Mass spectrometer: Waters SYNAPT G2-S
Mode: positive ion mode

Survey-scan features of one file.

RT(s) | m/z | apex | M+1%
468 | 699.786 | 5.1e3 | -
468 | 681.348 | 5.1e3 | -
468 | 714.347 | 4.9e3 | -
468 | 697.498 | 4.8e3 | -
468 | 745.379 | 4.8e3 | -
468 | 608.313 | 4.8e3 | -
468 | 676.344 | 4.7e3 | -
468 | 660.330 | 4.6e3 | -
468 | 610.312 | 4.4e3 | -
468 | 680.616 | 4.2e3 | -
468 | 705.502 | 4.2e3 | -
468 | 652.333 | 4.1e3 | -
468 | 601.311 | 4.0e3 | -
468 | 831.905 | 3.7e3 | -
468 | 668.320 | 3.7e3 | -
468 | 612.314 | 3.5e3 | -
468 | 700.346 | 3.4e3 | -
468 | 777.387 | 3.4e3 | -
468 | 825.919 | 2.8e3 | -
468 | 823.412 | 2.7e3 | -
468 | 692.350 | 2.5e3 | -
468 | 735.362 | 2.4e3 | -
473 | 847.897 | 7.1e3 | 103
473 | 677.352 | 6.1e3 | -
473 | 596.302 | 3.7e3 | -
473 | 645.323 | 3.2e3 | -
473 | 786.364 | 3.0e3 | -
473 | 715.933 | 2.5e3 | -
476 | 594.612 | 7.8e3 | -
476 | 790.401 | 7.1e3 | -
476 | 646.478 | 7.1e3 | -
476 | 702.327 | 4.1e3 | -
476 | 646.331 | 3.4e3 | -
476 | 780.395 | 2.0e3 | -
480 | 595.284 | 7.0e3 | -
480 | 717.355 | 4.1e3 | -
480 | 745.362 | 3.2e3 | -
480 | 832.420 | 3.0e3 | -
480 | 721.357 | 2.9e3 | -
480 | 692.329 | 2.7e3 | -
480 | 684.331 | 2.6e3 | -
480 | 641.655 | 1.9e3 | -
485 | 580.300 | 6.4e3 | -
485 | 688.339 | 5.2e3 | -
485 | 734.354 | 5.1e3 | -
485 | 832.405 | 4.2e3 | -
485 | 791.363 | 3.7e3 | -
485 | 709.358 | 3.4e3 | -
485 | 636.821 | 3.1e3 | -
485 | 647.817 | 2.7e3 | -
485 | 706.355 | 2.5e3 | -
485 | 655.318 | 2.2e3 | -
489 | 727.360 | 7.2e3 | 45
489 | 755.365 | 6.7e3 | -
489 | 826.933 | 5.3e3 | -
489 | 789.378 | 5.1e3 | -
489 | 624.318 | 4.2e3 | -
489 | 763.358 | 3.6e3 | -
489 | 648.321 | 3.5e3 | -
489 | 800.374 | 2.4e3 | -
489 | 607.305 | 2.1e3 | -
489 | 697.339 | 2.0e3 | -
489 | 702.306 | 1.7e3 | -
494 | 492.258 | 5.9e3 | 47
494 | 827.342 | 5.9e3 | -
494 | 712.337 | 2.9e3 | -
494 | 849.096 | 2.5e3 | -
494 | 811.388 | 2.2e3 | -
494 | 783.373 | 2.1e3 | -
494 | 837.385 | 2.0e3 | -
498 | 539.280 | 8.1e3 | -
498 | 736.354 | 7.4e3 | -
498 | 503.254 | 4.7e3 | -
498 | 631.329 | 4.5e3 | -
498 | 848.429 | 2.9e3 | -
498 | 842.429 | 2.8e3 | -
498 | 644.309 | 2.4e3 | -
498 | 765.367 | 2.4e3 | -
498 | 534.274 | 2.0e3 | -
498 | 592.309 | 1.8e3 | -
498 | 661.308 | 1.8e3 | -
503 | 552.287 | 5.2e3 | -
503 | 817.400 | 4.4e3 | -
503 | 656.322 | 3.6e3 | -
503 | 738.351 | 3.0e3 | -
503 | 837.397 | 2.8e3 | -
503 | 836.909 | 2.7e3 | -
503 | 690.330 | 2.3e3 | -
503 | 789.401 | 2.1e3 | -
503 | 599.319 | 1.8e3 | -
503 | 616.305 | 1.7e3 | -
506 | 545.271 | 5.1e3 | -
506 | 720.348 | 4.1e3 | -
506 | 801.396 | 3.8e3 | -
506 | 734.343 | 3.7e3 | -
506 | 735.350 | 3.6e3 | -
506 | 825.902 | 3.0e3 | -
506 | 795.400 | 2.6e3 | -
510 | 797.904 | 8.1e3 | -
510 | 672.361 | 5.0e3 | 82
510 | 654.320 | 4.6e3 | -
510 | 733.357 | 4.2e3 | -
510 | 843.393 | 3.4e3 | -
510 | 707.336 | 3.4e3 | -
510 | 690.349 | 3.4e3 | -
510 | 805.385 | 3.1e3 | -
510 | 672.329 | 2.8e3 | -
510 | 834.901 | 2.6e3 | -
510 | 833.910 | 2.5e3 | -
510 | 673.344 | 2.5e3 | -
510 | 781.364 | 2.5e3 | -
510 | 729.356 | 2.4e3 | -
510 | 757.380 | 2.4e3 | -
510 | 694.334 | 2.3e3 | -
510 | 703.333 | 2.3e3 | -
510 | 753.386 | 2.3e3 | -
510 | 802.372 | 1.9e3 | -
510 | 681.325 | 1.9e3 | -
515 | 821.397 | 8.2e3 | -
515 | 827.138 | 5.5e3 | -
515 | 827.541 | 4.1e3 | -
515 | 807.374 | 3.8e3 | 79
515 | 722.359 | 3.6e3 | -
515 | 748.370 | 3.2e3 | -
515 | 785.377 | 3.0e3 | -
515 | 846.394 | 3.0e3 | -
515 | 633.320 | 2.7e3 | -
515 | 683.329 | 2.2e3 | -
515 | 743.349 | 2.1e3 | -
515 | 663.330 | 1.8e3 | -
515 | 614.297 | 1.8e3 | -
519 | 794.367 | 7.0e3 | -
519 | 726.334 | 3.6e3 | -
519 | 584.294 | 3.5e3 | -
519 | 671.326 | 2.7e3 | -
519 | 782.376 | 2.5e3 | -
519 | 793.402 | 2.4e3 | -
519 | 752.359 | 2.3e3 | -
519 | 799.388 | 2.3e3 | -
519 | 762.794 | 2.2e3 | -
519 | 769.369 | 2.1e3 | -
519 | 630.307 | 2.1e3 | -
519 | 683.355 | 1.9e3 | -
524 | 726.345 | 4.3e3 | -
524 | 766.392 | 4.1e3 | -
524 | 113.964 | 3.7e3 | -
524 | 750.864 | 3.7e3 | -
524 | 730.368 | 3.5e3 | -
524 | 764.377 | 3.1e3 | -
524 | 823.397 | 2.9e3 | 70
524 | 786.151 | 2.5e3 | -
524 | 670.327 | 1.8e3 | -
527 | 833.411 | 4.1e3 | 59
527 | 797.375 | 3.2e3 | -
527 | 229.140 | 2.9e3 | -
527 | 731.341 | 2.7e3 | -
527 | 792.395 | 2.6e3 | -
527 | 718.352 | 2.5e3 | -
527 | 635.308 | 2.5e3 | -
527 | 771.361 | 2.3e3 | -
527 | 725.369 | 2.0e3 | -
527 | 844.430 | 1.9e3 | -
527 | 684.346 | 1.9e3 | -
527 | 130.967 | 1.8e3 | -
527 | 843.422 | 1.7e3 | -
532 | 629.332 | 5.0e3 | -
532 | 722.022 | 4.8e3 | -
532 | 842.408 | 3.2e3 | -
532 | 803.391 | 3.1e3 | -
532 | 778.920 | 3.1e3 | -
532 | 804.396 | 2.8e3 | -
532 | 747.357 | 2.6e3 | -
532 | 698.334 | 2.6e3 | -
532 | 704.327 | 2.6e3 | -
532 | 769.879 | 2.6e3 | -
532 | 611.314 | 2.6e3 | -
532 | 801.365 | 2.5e3 | -
532 | 601.302 | 2.5e3 | -
532 | 746.372 | 2.4e3 | -
532 | 844.389 | 2.4e3 | -
532 | 681.342 | 2.2e3 | -
532 | 634.319 | 2.1e3 | -
532 | 831.377 | 1.8e3 | -
536 | 585.285 | 7.0e3 | -
536 | 638.923 | 4.4e3 | -
536 | 532.438 | 4.2e3 | -
536 | 825.387 | 4.1e3 | -
536 | 639.321 | 3.2e3 | -
536 | 799.404 | 3.2e3 | -
536 | 732.346 | 3.0e3 | -
536 | 630.325 | 2.9e3 | -
536 | 772.376 | 2.9e3 | -
536 | 661.332 | 2.4e3 | -
536 | 685.346 | 2.4e3 | -
536 | 753.376 | 2.3e3 | -
536 | 628.312 | 2.1e3 | -
536 | 720.364 | 2.1e3 | -
540 | 757.386 | 3.7e3 | 58
540 | 778.361 | 2.6e3 | -
540 | 710.355 | 2.4e3 | -
